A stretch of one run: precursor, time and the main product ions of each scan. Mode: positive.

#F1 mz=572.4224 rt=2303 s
strong (>30%): 514.5529
medium (5-30%): 515.3001 536.7341 553.8339 554.7318 555.7064
weak (<5%): 485.5196 513.6185 516.3727 563.5303

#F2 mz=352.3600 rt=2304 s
strong (>30%): 100.1299 222.0866 240.2891 278.3285 282.2457 293.1856 295.3328 316.1949 317.2869
medium (5-30%): 138.9703

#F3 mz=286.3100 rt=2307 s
strong (>30%): 286.3099
weak (<5%): 268.2993

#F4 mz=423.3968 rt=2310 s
strong (>30%): 368.2563 377.6660 406.4987
medium (5-30%): 111.1090 137.1028 140.1754 165.1375 177.2205 339.3920 349.4159

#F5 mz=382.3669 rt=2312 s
strong (>30%): 323.3300 354.3721
medium (5-30%): 113.0595 270.3150 312.3254 340.3567 352.3567 364.3565
weak (<5%): 156.0649 298.3091

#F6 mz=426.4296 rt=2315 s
strong (>30%): 370.4420
medium (5-30%): 127.1579 369.4314 371.3274
weak (<5%): 356.6506 365.8975 368.3980 396.6681

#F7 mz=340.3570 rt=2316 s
strong (>30%): 74.1012 280.3495 295.3162 321.8199 325.2997
medium (5-30%): 85.1130 88.1255 135.1130 139.1660 268.2973

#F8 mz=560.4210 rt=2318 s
strong (>30%): 473.5128 515.5717 541.6562 542.6949
medium (5-30%): 441.5039 442.4037 499.6525 504.4391 514.8586 543.6399

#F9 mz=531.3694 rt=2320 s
strong (>30%): 473.4511
medium (5-30%): 447.2043 472.4664 474.3375 475.4883 487.5880 513.6096 514.5915 515.5662
weak (<5%): 471.4283

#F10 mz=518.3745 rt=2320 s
strong (>30%): 361.1918 417.2544
medium (5-30%): 305.1296 473.3170

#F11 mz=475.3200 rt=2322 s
strong (>30%): 362.1938 363.1984 419.2605
medium (5-30%): 106.9159 210.0448 308.7917 384.4659 418.2588 441.1718 475.3257

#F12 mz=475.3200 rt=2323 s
strong (>30%): 418.4367 419.4107
medium (5-30%): 362.3242 363.3329 417.4464

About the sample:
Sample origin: Homo sapiens
MS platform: LTQ Orbitrap Velos
Study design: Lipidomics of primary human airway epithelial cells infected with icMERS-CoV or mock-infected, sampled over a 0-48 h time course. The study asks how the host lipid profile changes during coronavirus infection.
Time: 12 h
Material: primary human airway epithelial cells
Treatment: icMERS-CoV infection
Method: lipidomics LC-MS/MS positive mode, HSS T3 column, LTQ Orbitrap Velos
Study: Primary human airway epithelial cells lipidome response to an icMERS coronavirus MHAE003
